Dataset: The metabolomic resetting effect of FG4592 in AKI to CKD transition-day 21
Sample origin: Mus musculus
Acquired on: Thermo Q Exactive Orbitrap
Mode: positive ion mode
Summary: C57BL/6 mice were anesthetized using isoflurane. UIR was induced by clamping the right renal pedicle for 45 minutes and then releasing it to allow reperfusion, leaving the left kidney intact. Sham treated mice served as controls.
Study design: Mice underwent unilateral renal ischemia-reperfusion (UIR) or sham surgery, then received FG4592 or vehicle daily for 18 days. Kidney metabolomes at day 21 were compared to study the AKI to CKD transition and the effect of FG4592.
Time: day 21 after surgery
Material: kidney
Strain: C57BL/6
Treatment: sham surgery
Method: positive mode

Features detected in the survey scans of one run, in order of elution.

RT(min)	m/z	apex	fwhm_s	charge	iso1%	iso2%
1.67	125.1	3.9e5	8	-	-	-
1.67	170.1	3.6e5	16	-	-	-
1.67	282.1	3.2e5	8	-	-	-
1.69	200.1	2.7e6	4	1	14	-
1.69	346.0	2.7e6	6	-	-	-
1.69	102.1	2.5e6	13	-	-	-
1.69	218.1	2.3e6	5	-	-	-
1.69	235.2	2.2e6	11	-	-	-
1.69	137.0	2.0e6	8	-	-	-
1.69	263.1	2.0e6	13	-	-	-
1.69	120.1	1.9e6	8	-	-	-
1.69	301.1	1.1e6	11	-	-	-
1.69	246.1	7.1e5	5	-	-	-
1.69	83.1	4.6e5	13	-	-	-
1.69	140.1	4.6e5	11	-	-	-
1.69	317.1	4.5e5	11	-	-	-
1.69	107.1	4.3e5	10	-	-	-
1.69	98.5	3.0e5	6	-	-	-
1.69	122.1	3.0e5	19	-	-	-
1.69	184.1	2.5e5	7	-	-	-
1.69	178.1	2.3e5	6	-	-	-
1.71	166.1	2.3e6	6	-	-	-
1.71	144.1	1.8e6	5	-	-	-
1.71	182.1	1.5e6	5	-	-	-
1.71	112.0	1.3e6	6	-	-	-
1.71	111.1	1.3e6	13	-	-	-
1.71	199.2	1.3e6	5	-	-	-
1.71	126.1	1.3e6	28	-	-	-
1.71	159.0	8.4e5	14	-	-	-
1.71	198.1	7.0e5	5	-	-	-
1.71	391.3	6.9e5	8	-	-	-
1.71	114.1	6.4e5	8	-	-	-
1.71	140.1	5.8e5	5	-	-	-
1.73	252.1	3.2e6	5	1	16	-
1.73	144.1	2.1e6	7	-	-	-
1.73	84.1	1.6e6	5	-	-	-
1.73	216.1	1.4e6	7	-	-	-
1.73	225.1	9.5e5	4	-	-	-
1.73	92.7	8.4e5	5	-	-	-
1.75	170.1	3.6e6	5	-	-	-
1.75	229.6	3.1e6	9	-	-	-
1.75	228.1	1.6e6	7	-	-	-
1.75	274.1	1.6e6	8	-	-	-
1.75	268.1	1.4e6	5	-	-	-
1.75	198.1	1.1e6	6	-	-	-
1.75	143.0	7.3e5	7	-	-	-
1.75	220.1	6.1e5	8	-	-	-
1.75	247.2	5.0e5	6	-	-	-
1.77	237.2	4.0e6	8	-	-	-
1.77	175.1	3.3e6	14	-	-	-
1.77	198.1	3.0e6	10	-	-	-
1.77	252.1	2.9e6	9	1	18	-
1.77	176.1	2.3e6	8	1	14	-
1.77	119.0	1.5e6	4	-	-	-
1.77	220.1	1.2e6	4	-	-	-
1.77	126.1	9.3e5	11	-	-	-
1.77	277.1	7.4e5	7	-	-	-
1.77	212.1	3.5e5	16	-	-	-
1.77	287.1	2.4e5	8	-	-	-
1.80	325.0	4.7e6	11	1	36	5
1.80	119.1	3.4e6	13	-	-	-
1.80	127.0	3.2e6	12	1	13	-
1.80	194.0	2.3e6	6	1	9	5
1.80	237.2	2.0e6	4	-	-	-
1.80	198.1	1.9e6	7	-	-	-
1.80	147.1	1.4e6	4	-	-	-
1.80	206.1	1.3e6	7	-	-	-
1.80	206.1	1.2e6	4	-	-	-
1.80	120.1	1.0e6	6	-	-	-
1.80	164.0	5.8e5	4	-	-	-
1.80	99.1	5.0e5	42	-	-	-
1.80	112.1	4.4e5	19	-	-	-
1.80	248.1	3.3e5	4	-	-	-
1.80	211.1	2.9e5	6	-	-	-
1.82	202.1	3.6e6	6	-	-	-
1.82	137.0	2.4e6	12	-	-	-
1.82	259.1	2.1e6	6	-	-	-
1.82	172.1	2.1e6	6	-	-	-
1.82	141.1	1.9e6	10	-	-	-
1.82	200.1	1.7e6	10	-	-	-
1.82	114.1	1.5e6	22	1	10	-
1.82	160.1	1.3e6	6	-	-	-
1.82	320.1	1.2e6	6	-	-	-
1.82	97.0	1.0e6	13	-	-	-
1.82	129.1	9.8e5	6	-	-	-
1.82	136.1	9.3e5	16	-	-	-
1.82	188.1	9.0e5	6	-	-	-
1.82	649.1	8.9e5	6	-	-	-
1.82	143.1	8.9e5	10	-	-	-
1.82	160.1	8.2e5	14	-	-	-
1.82	207.1	7.2e5	4	-	-	-
1.82	114.1	7.1e5	6	-	-	-
1.82	200.1	6.6e5	6	-	-	-
1.82	88.0	6.2e5	22	-	-	-
1.82	221.1	5.9e5	6	-	-	-
1.82	107.1	5.6e5	13	-	-	-
1.82	180.1	4.8e5	15	-	-	-
1.82	164.0	4.7e5	4	-	-	-
1.82	99.1	4.7e5	23	-	-	-
1.82	472.1	2.5e5	4	-	-	-
1.84	229.1	5.0e6	7	-	-	-
1.84	276.1	4.5e6	6	-	-	-
1.84	148.1	4.1e6	14	1	5	-
1.84	229.2	2.4e6	7	-	-	-
1.84	143.0	1.2e6	10	-	-	-
1.84	262.1	9.7e5	6	-	-	-
1.84	133.1	8.2e5	6	-	-	-
1.84	291.0	5.9e5	6	-	-	-
1.84	219.1	4.1e5	7	-	-	-
1.84	324.2	2.9e5	11	-	-	-
1.84	121.1	2.9e5	16	-	-	-
1.84	221.1	2.5e5	14	-	-	-
1.84	167.1	2.5e5	14	-	-	-
1.87	111.1	1.4e6	7	-	-	-
1.87	120.1	9.2e5	10	-	-	-
1.87	83.1	4.0e5	10	-	-	-
1.89	203.1	3.7e6	6	-	-	-
1.89	204.1	2.1e6	7	-	-	-
1.89	292.1	8.8e5	9	-	-	-
1.89	202.1	7.8e5	12	-	-	-
1.89	319.2	5.8e5	7	-	-	-
1.89	246.2	3.5e5	4	-	-	-
1.89	211.1	2.6e5	16	-	-	-
1.92	190.1	2.4e6	6	-	-	-
1.92	171.1	2.3e6	9	1	22	-
1.92	137.0	2.1e6	12	-	-	-
1.92	120.1	1.7e6	7	-	-	-
1.92	130.1	1.4e6	9	-	-	-
1.92	120.1	8.7e5	14	-	-	-
1.92	391.3	8.2e5	9	-	-	-
1.92	201.1	4.9e5	7	-	-	-
1.92	278.0	4.9e5	6	-	-	-
1.92	168.1	4.4e5	13	-	-	-
1.92	201.1	3.7e5	6	-	-	-
1.92	115.1	2.4e5	11	-	-	-
1.92	117.1	2.4e5	13	-	-	-
1.92	278.6	2.3e5	6	-	-	-
1.94	127.0	3.1e6	15	1	10	-
1.94	190.1	1.7e6	6	-	-	-
1.94	242.6	1.5e6	6	-	-	-
1.94	484.1	1.1e6	6	-	-	-
1.94	150.1	9.3e5	6	-	-	-
1.94	154.1	2.7e5	6	-	-	-
1.94	179.1	2.3e5	14	-	-	-
1.96	230.1	3.8e6	7	-	-	-
1.96	128.1	2.8e6	9	-	-	-
1.96	171.1	2.2e6	7	1	14	11
1.96	192.1	1.6e6	11	-	-	-
1.96	130.1	1.1e6	6	-	-	-
1.96	143.1	9.8e5	10	-	-	-
1.96	214.1	9.8e5	7	-	-	-
1.96	194.0	6.4e5	6	1	24	-
1.96	140.1	5.1e5	15	-	-	-
1.96	243.1	5.0e5	6	-	-	-
1.96	194.1	4.8e5	13	-	-	-
1.96	167.1	2.8e5	21	-	-	-
1.99	298.1	4.7e6	4	1	15	-
1.99	192.0	3.2e6	6	-	-	-
1.99	160.1	3.1e6	6	-	-	-
1.99	233.1	2.8e6	4	-	-	-
1.99	194.0	1.9e6	4	-	-	-
1.99	228.1	1.1e6	6	-	-	-
1.99	188.1	1.1e6	6	-	-	-
1.99	210.1	1.0e6	7	1	23	-
1.99	190.1	8.2e5	10	-	-	-
1.99	263.1	7.9e5	6	-	-	-
1.99	260.2	6.9e5	7	-	-	-
1.99	180.1	3.5e5	13	-	-	-
1.99	135.1	2.4e5	19	-	-	-
2.01	161.1	4.8e6	7	-	-	-
2.01	189.1	2.0e6	6	-	-	-
2.01	128.1	1.8e6	8	-	-	-
2.01	126.1	1.0e6	13	-	-	-
2.01	113.1	6.9e5	8	-	-	-
2.01	444.0	5.4e5	4	1	22	-
2.01	136.0	4.2e5	4	-	-	-
2.01	282.1	4.1e5	6	-	-	-
2.01	248.1	3.2e5	12	-	-	-
2.01	238.1	2.9e5	4	-	-	-
2.04	145.0	3.8e6	23	-	-	-
2.04	187.1	1.7e6	8	-	-	-
2.04	224.1	8.5e5	8	-	-	-
2.04	107.1	4.4e5	9	-	-	-
2.04	87.1	4.4e5	8	-	-	-
2.06	254.1	3.3e6	5	1	13	19
2.06	359.1	3.3e6	4	-	-	-
2.06	191.0	3.1e6	4	1	18	-
2.06	200.1	2.5e6	5	-	-	-
2.06	173.1	1.7e6	5	-	-	-
2.06	166.1	1.6e6	6	-	-	-
2.06	163.1	1.1e6	6	-	-	-
2.06	175.1	9.3e5	5	-	-	-
2.06	201.1	8.5e5	9	-	-	-
2.06	293.2	7.7e5	10	-	-	-
2.06	131.0	7.2e5	189	-	-	-
2.06	283.1	7.1e5	10	-	-	-
2.06	313.0	5.4e5	8	-	-	-
2.06	85.0	4.7e5	26	-	-	-
2.06	179.1	4.2e5	22	-	-	-
2.08	214.1	5.3e6	5	1	21	22
2.08	156.1	5.1e6	5	1	5	-
2.08	232.2	4.8e6	5	-	-	-
2.08	197.1	4.4e6	8	-	-	-
2.08	290.1	4.0e6	3	1	27	-
2.08	215.1	3.2e6	6	-	-	-
2.08	213.1	3.1e6	9	-	-	-
2.08	245.1	3.0e6	8	1	27	-
2.08	215.1	3.0e6	6	-	-	-
2.08	119.0	2.9e6	5	-	-	-
2.08	280.2	2.8e6	6	-	-	-
2.08	154.1	2.8e6	5	1	9	-
2.08	385.1	2.6e6	3	-	-	-
2.08	84.1	2.6e6	3	-	-	-
2.08	304.2	2.5e6	4	-	-	-
2.08	251.1	2.4e6	3	-	-	-
2.08	146.1	2.4e6	8	-	-	-
2.08	347.2	2.4e6	6	-	-	-
2.08	232.1	2.2e6	5	-	-	-
2.08	229.1	2.2e6	6	-	-	-
2.08	233.1	2.1e6	3	-	-	-
2.08	556.1	2.0e6	3	-	-	-
2.08	131.0	1.9e6	5	-	-	-
2.08	212.1	1.9e6	6	-	-	-
2.08	193.1	1.9e6	5	-	-	-
2.08	244.1	1.6e6	6	-	-	-
2.08	142.1	1.6e6	5	-	-	-
2.08	261.1	1.6e6	3	-	-	-
2.08	362.1	1.6e6	3	-	-	-
2.08	201.1	1.5e6	3	-	-	-
2.08	277.1	1.5e6	3	-	-	-
2.08	187.1	1.5e6	4	-	-	-
2.08	226.1	1.5e6	3	-	-	-
2.08	231.1	1.4e6	5	-	-	-
2.08	170.1	1.4e6	8	-	-	-
2.08	180.1	1.4e6	8	1	14	-
2.08	111.1	1.3e6	6	-	-	-
2.08	188.1	1.2e6	5	-	-	-
2.08	169.0	1.2e6	6	-	-	-
2.08	157.1	1.1e6	6	-	-	-
2.08	168.1	1.1e6	6	-	-	-
2.08	276.1	1.1e6	4	-	-	-
2.08	226.1	1.1e6	4	-	-	-
2.08	169.1	1.1e6	17	-	-	-
2.08	312.1	1.1e6	3	-	-	-
2.08	234.1	1.0e6	5	-	-	-
2.08	220.1	1.0e6	3	-	-	-
2.08	161.1	9.8e5	5	-	-	-
2.08	125.1	9.6e5	3	-	-	-
2.08	317.1	9.4e5	9	-	-	-
2.08	159.1	9.3e5	5	-	-	-
2.08	215.1	8.6e5	5	-	-	-
2.08	163.0	4.2e5	92	-	-	-
2.08	167.1	4.0e5	9	-	-	-
2.08	428.1	2.4e5	19	-	-	-
2.10	286.1	4.7e6	3	1	6	23
2.10	262.1	2.9e6	5	-	-	-
2.10	123.1	2.7e6	5	-	-	-
2.10	102.1	2.5e6	5	-	-	-
2.10	282.1	1.9e6	5	-	-	-
2.10	131.1	1.8e6	8	-	-	-
2.10	231.1	1.8e6	3	-	-	-
2.10	114.0	1.4e6	6	-	-	-
2.10	159.0	1.1e6	5	-	-	-
2.10	227.1	1.1e6	5	-	-	-
2.10	114.1	1.1e6	16	-	-	-
2.10	123.0	7.6e5	5	-	-	-
2.10	141.1	7.6e5	5	-	-	-
2.10	110.1	7.5e5	55	-	-	-
2.10	154.0	7.2e5	8	-	-	-
2.10	332.1	7.1e5	7	-	-	-
2.10	264.1	6.7e5	5	-	-	-
2.10	344.1	6.6e5	3	-	-	-
2.10	125.0	6.4e5	6	-	-	-
2.10	96.0	6.2e5	6	-	-	-
2.10	291.1	6.2e5	5	-	-	-
2.10	290.1	5.9e5	7	-	-	-
2.10	169.1	4.5e5	10	-	-	-
2.10	127.1	3.0e5	20	-	-	-
2.12	116.1	2.0e6	6	-	-	-
2.12	171.1	1.8e6	4	-	-	-
2.12	177.1	1.1e6	9	-	-	-
2.12	319.1	1.1e6	6	-	-	-
2.12	111.1	1.0e6	8	-	-	-
2.12	164.1	4.3e5	9	-	-	-
2.12	122.1	2.6e5	10	-	-	-
2.12	89.1	2.5e5	20	-	-	-
2.14	127.0	2.5e6	8	-	-	-
2.14	248.1	2.3e6	5	-	-	-
2.14	128.1	1.9e6	4	-	-	-
2.14	199.2	1.7e6	25	-	-	-
2.14	127.1	1.1e6	7	-	-	-
2.14	241.2	7.1e5	32	-	-	-
2.14	460.2	6.8e5	5	-	-	-
2.14	252.1	6.4e5	5	-	-	-
2.14	107.1	5.9e5	18	-	-	-
2.14	118.1	5.8e5	7	-	-	-
2.14	363.2	5.6e5	7	-	-	-
2.14	210.1	3.9e5	13	-	-	-
2.14	91.1	3.9e5	4	-	-	-
2.14	164.1	3.6e5	12	-	-	-
2.16	166.1	3.5e6	5	1	5	-
2.16	84.1	1.2e6	7	-	-	-
2.16	130.1	1.2e6	5	-	-	-
2.16	194.1	1.1e6	16	-	-	-
2.16	620.3	9.5e5	8	1	24	-
2.16	164.1	7.4e5	5	-	-	-
2.16	398.1	4.4e5	7	-	-	-
2.16	174.1	3.2e5	42	-	-	-
2.16	503.1	3.1e5	7	-	-	-
2.16	267.1	3.0e5	5	-	-	-
2.16	95.0	3.0e5	5	-	-	-
2.18	205.1	2.5e6	12	-	-	-
2.18	128.1	2.0e6	10	-	-	-
2.18	116.1	1.8e6	32	-	-	-
2.18	202.2	1.8e6	7	-	-	-
2.18	126.1	9.8e5	4	-	-	-
2.18	98.5	9.2e5	54	-	-	-
2.18	110.0	7.0e5	14	-	-	-
2.18	138.1	5.6e5	23	-	-	-
2.18	155.1	4.0e5	10	-	-	-
2.18	133.1	3.7e5	12	-	-	-
2.21	132.1	4.8e6	14	1	7	-
2.21	123.0	1.8e6	10	-	-	-
2.21	171.1	1.7e6	5	-	-	-
2.21	153.0	1.5e6	5	-	-	-
2.21	199.2	1.4e6	9	1	13	-
2.21	269.1	1.2e6	11	-	-	-
2.21	155.0	1.1e6	52	-	-	-
2.21	89.1	7.0e5	7	-	-	-
2.21	145.1	4.5e5	5	-	-	-
2.21	187.1	3.2e5	17	-	-	-
2.23	158.1	4.2e6	16	-	-	-
2.23	127.0	2.7e6	14	1	14	28
2.23	174.1	1.3e6	10	1	7	-
2.23	148.1	1.2e6	36	1	11	-
2.23	143.0	1.0e6	8	-	-	-
2.23	83.1	6.9e5	78	-	-	-
2.23	190.0	5.5e5	46	-	-	-
2.23	112.1	3.2e5	50	-	-	-
2.23	633.2	3.0e5	6	-	-	-
2.25	156.0	1.4e6	13	1	11	-
2.25	126.1	1.0e6	13	-	-	-
2.25	234.9	6.3e5	36	-	-	-
2.25	237.2	4.0e5	6	-	-	-
2.25	156.1	2.6e5	11	-	-	-
2.28	153.0	8.9e5	13	-	-	-
2.28	234.1	7.8e5	14	-	-	-
2.28	99.1	4.2e5	11	-	-	-
2.30	126.1	1.1e6	9	-	-	-
2.30	114.1	6.6e5	6	-	-	-
2.30	145.1	4.1e5	27	-	-	-
2.30	237.1	4.0e5	4	-	-	-
2.30	154.1	3.0e5	6	-	-	-
2.30	112.1	2.9e5	32	-	-	-
2.32	140.0	3.3e5	6	-	-	-
2.32	115.1	2.6e5	18	-	-	-
2.32	135.1	2.4e5	11	-	-	-
2.35	113.0	3.5e6	43	-	-	-
2.35	205.1	3.4e6	16	-	-	-
2.35	364.1	2.9e6	9	1	13	-
2.35	196.1	1.3e6	9	-	-	-
2.35	150.1	1.3e6	6	-	-	-
2.35	104.1	1.0e6	51	-	-	-
2.35	223.1	7.2e5	290	-	-	-
2.35	132.1	4.6e5	6	-	-	-
2.35	143.1	2.7e5	20	-	-	-
2.37	205.1	2.7e6	7	-	-	-
2.37	455.1	2.2e6	17	1	16	9
2.37	128.1	1.6e6	6	-	-	-
2.37	143.0	1.2e6	9	-	-	-
2.37	182.1	8.3e5	22	-	-	-
2.40	184.1	5.7e5	6	-	-	-
2.40	137.1	3.7e5	23	-	-	-
2.40	260.2	3.3e5	15	-	-	-
2.40	250.1	2.9e5	7	-	-	-
2.40	187.1	2.9e5	18	-	-	-
2.42	128.1	2.0e6	12	-	-	-
2.42	199.2	1.4e6	45	1	16	-
2.42	224.1	8.1e5	13	-	-	-
2.42	314.1	7.1e5	19	1	18	-
2.42	322.1	6.9e5	13	-	-	-
2.42	132.1	6.0e5	40	-	-	-
2.42	200.1	4.3e5	7	-	-	-
2.42	169.1	4.1e5	9	-	-	-
2.42	153.1	4.0e5	13	-	-	-
2.42	349.1	3.5e5	10	-	-	-
2.42	282.9	3.4e5	9	-	-	-
2.42	221.2	3.1e5	19	-	-	-
2.42	179.1	2.6e5	20	-	-	-
2.45	144.1	4.3e6	13	1	3	6
2.45	111.1	1.3e6	23	-	-	-
2.45	205.1	1.3e6	6	-	-	-
2.45	174.1	1.0e6	9	1	21	-
2.45	151.1	9.9e5	28	-	-	-
2.45	156.0	9.7e5	8	-	-	-
2.45	129.0	7.7e5	223	-	-	-
2.45	198.1	6.8e5	6	-	-	-
2.45	107.1	5.2e5	7	-	-	-
2.45	99.1	4.2e5	10	-	-	-
2.45	99.0	3.3e5	16	-	-	-
